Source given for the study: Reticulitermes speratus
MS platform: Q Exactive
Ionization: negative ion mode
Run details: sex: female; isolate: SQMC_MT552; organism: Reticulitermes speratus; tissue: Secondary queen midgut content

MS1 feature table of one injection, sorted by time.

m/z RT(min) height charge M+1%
292.958 13.98 1.6e4 - -
309.921 13.98 1.4e4 - -
492.855 14.00 2.2e4 - -
384.862 14.00 1.8e4 - -
380.900 14.04 2.2e4 - -
289.937 14.04 1.6e4 - -
437.848 14.07 3.5e4 - -
601.794 14.07 2.5e4 - -
470.813 14.07 1.5e4 - -
444.888 14.07 1.5e4 - -
462.805 14.07 1.4e4 - -
542.822 14.11 3.0e4 - -
491.824 14.11 2.4e4 - -
521.213 14.11 2.3e4 - -
240.903 14.11 1.5e4 - -
351.867 14.11 1.4e4 - -
232.931 14.14 3.1e4 - -
396.872 14.14 2.4e4 - -
230.986 14.14 2.0e4 - -
476.831 14.14 1.7e4 - -
617.766 14.14 1.5e4 - -
434.894 14.14 1.4e4 - -
272.883 14.14 1.4e4 - -
342.854 14.17 2.6e4 - -
385.845 14.17 2.1e4 - -
373.848 14.17 2.1e4 - -
328.829 14.17 2.0e4 - -
348.928 14.17 1.9e4 - -
342.835 14.17 1.8e4 - -
448.851 14.17 1.5e4 - -
620.765 14.17 1.4e4 - -
374.846 14.21 2.4e4 - -
475.809 14.21 2.1e4 - -
618.764 14.21 2.1e4 - -
307.890 14.21 1.8e4 - -
363.877 14.21 1.6e4 - -
232.914 14.21 1.4e4 - -
522.777 14.21 1.4e4 - -
284.950 14.24 2.7e4 - -
421.842 14.24 2.4e4 - -
572.790 14.24 1.5e4 - -
322.988 14.24 1.5e4 - -
476.848 14.27 2.5e4 - -
342.118 14.27 2.3e4 - -
298.914 14.27 1.7e4 - -
386.881 14.27 1.6e4 - -
294.886 14.27 1.5e4 - -
589.762 14.30 2.3e4 - -
387.893 14.30 1.8e4 - -
339.858 14.30 1.7e4 - -
237.908 14.30 1.5e4 - -
296.998 14.34 2.5e4 - -
315.050 14.34 1.9e4 - -
348.870 14.34 1.6e4 - -
306.909 14.34 1.5e4 - -
492.805 14.37 2.7e4 - -
345.893 14.37 2.1e4 - -
407.826 14.37 1.7e4 - -
452.847 14.37 1.6e4 - -
248.900 14.37 1.6e4 - -
257.913 14.37 1.5e4 - -
462.805 14.37 1.5e4 - -
440.792 14.40 2.0e4 - -
351.905 14.40 1.5e4 - -
261.851 14.40 1.4e4 - -
608.809 14.43 2.2e4 - -
469.138 14.43 2.0e4 - -
452.789 14.43 2.0e4 - -
418.845 14.43 2.0e4 - -
309.921 14.43 1.9e4 - -
321.905 14.46 2.4e4 - -
440.841 14.46 2.0e4 - -
343.894 14.46 1.5e4 - -
308.907 14.46 1.5e4 - -
473.838 14.49 2.6e4 - -
334.951 14.49 2.2e4 - -
546.839 14.49 1.9e4 - -
601.795 14.49 1.7e4 - -
481.792 14.49 1.7e4 - -
500.784 14.49 1.5e4 - -
457.834 14.49 1.4e4 - -
242.176 14.49 1.4e4 - -
530.866 14.52 1.9e4 - -
311.852 14.56 2.1e4 - -
338.917 14.56 1.9e4 - -
354.957 14.56 1.6e4 - -
444.911 14.56 1.4e4 - -
520.777 14.58 2.6e4 - -
342.007 14.58 1.9e4 - -
370.931 14.58 1.8e4 - -
346.924 14.58 1.7e4 - -
434.894 14.58 1.6e4 - -
290.934 14.58 1.5e4 - -
575.788 14.58 1.5e4 - -
237.000 14.58 1.5e4 - -
313.872 14.58 1.5e4 - -
523.850 14.58 1.5e4 - -
337.916 14.58 1.4e4 - -
339.838 14.62 2.0e4 - -
447.866 14.62 1.6e4 - -
324.924 14.62 1.5e4 - -
264.882 14.62 1.4e4 - -
451.844 14.62 1.4e4 - -
333.895 14.65 2.6e4 - -
362.865 14.65 1.9e4 - -
357.061 14.65 1.6e4 - -
340.907 14.65 1.4e4 - -
441.836 14.65 1.4e4 - -
535.807 14.68 2.2e4 - -
371.850 14.68 1.7e4 - -
294.954 14.68 1.4e4 - -
236.929 14.70 2.4e4 - -
439.815 14.70 1.9e4 - -
529.802 14.70 1.4e4 - -
257.959 14.73 3.2e4 - -
492.821 14.73 3.1e4 - -
494.822 14.73 2.5e4 - -
296.997 14.73 2.1e4 - -
521.810 14.73 2.0e4 - -
475.810 14.73 2.0e4 - -
444.888 14.73 1.9e4 - -
464.822 14.73 1.8e4 - -
456.788 14.73 1.6e4 - -
398.838 14.77 2.2e4 - -
515.852 14.77 2.0e4 - -
572.789 14.77 1.8e4 - -
504.853 14.77 1.7e4 - -
221.988 14.77 1.6e4 - -
448.852 14.77 1.4e4 - -
416.879 14.77 1.4e4 - -
430.885 14.80 1.9e4 - -
312.855 14.83 1.7e4 - -
438.856 14.83 1.6e4 - -
382.885 14.87 1.9e4 - -
289.937 14.90 2.2e4 - -
316.875 14.90 2.1e4 - -
379.866 14.90 1.7e4 - -
421.841 14.90 1.6e4 - -
618.765 14.93 3.0e4 - -
542.822 14.93 2.7e4 - -
452.789 14.93 2.2e4 - -
340.897 14.93 1.8e4 - -
371.148 14.93 1.4e4 - -
491.824 14.96 1.6e4 - -
295.916 14.96 1.4e4 - -
492.855 14.99 1.8e4 - -
444.888 14.99 1.5e4 - -
396.838 15.02 2.4e4 - -
334.880 15.02 2.1e4 - -
467.818 15.02 1.8e4 - -
298.964 15.04 1.8e4 - -
379.137 15.04 1.7e4 - -
226.966 15.04 1.6e4 - -
566.772 15.07 2.8e4 - -
586.819 15.07 2.7e4 - -
620.764 15.07 2.2e4 - -
550.778 15.07 2.1e4 - -
276.897 15.07 1.7e4 - -
348.870 15.07 1.6e4 - -
283.929 15.07 1.6e4 - -
226.961 15.11 2.4e4 - -
356.923 15.11 1.3e4 - -
585.820 15.14 1.8e4 - -
446.905 15.14 1.6e4 - -
363.904 15.14 1.6e4 - -
652.219 15.17 2.8e4 - -
414.912 15.17 1.9e4 - -
342.825 15.17 1.7e4 - -
430.885 15.17 1.7e4 - -
270.929 15.17 1.6e4 - -
530.789 15.17 1.6e4 - -
387.893 15.17 1.5e4 - -
276.907 15.21 1.7e4 - -
624.783 15.21 1.4e4 - -
519.778 15.23 1.9e4 - -
337.877 15.23 1.7e4 - -
342.835 15.23 1.7e4 - -
237.930 15.23 1.7e4 - -
519.830 15.23 1.5e4 - -
572.790 15.23 1.4e4 - -
453.857 15.26 2.4e4 - -
445.832 15.26 2.3e4 - -
432.820 15.26 1.6e4 - -
333.882 15.26 1.5e4 - -
539.749 15.26 1.4e4 - -
339.828 15.30 1.9e4 - -
338.917 15.30 1.5e4 - -
604.792 15.30 1.5e4 - -
343.893 15.32 1.8e4 - -
237.000 15.32 1.7e4 - -
379.866 15.32 1.4e4 - -
437.847 15.34 2.4e4 - -
392.869 15.34 2.3e4 - -
380.900 15.34 2.1e4 - -
515.852 15.34 1.7e4 - -
284.950 15.34 1.6e4 - -
315.893 15.34 1.6e4 - -
488.879 15.37 2.6e4 - -
343.045 15.37 1.8e4 - -
386.894 15.37 1.7e4 - -
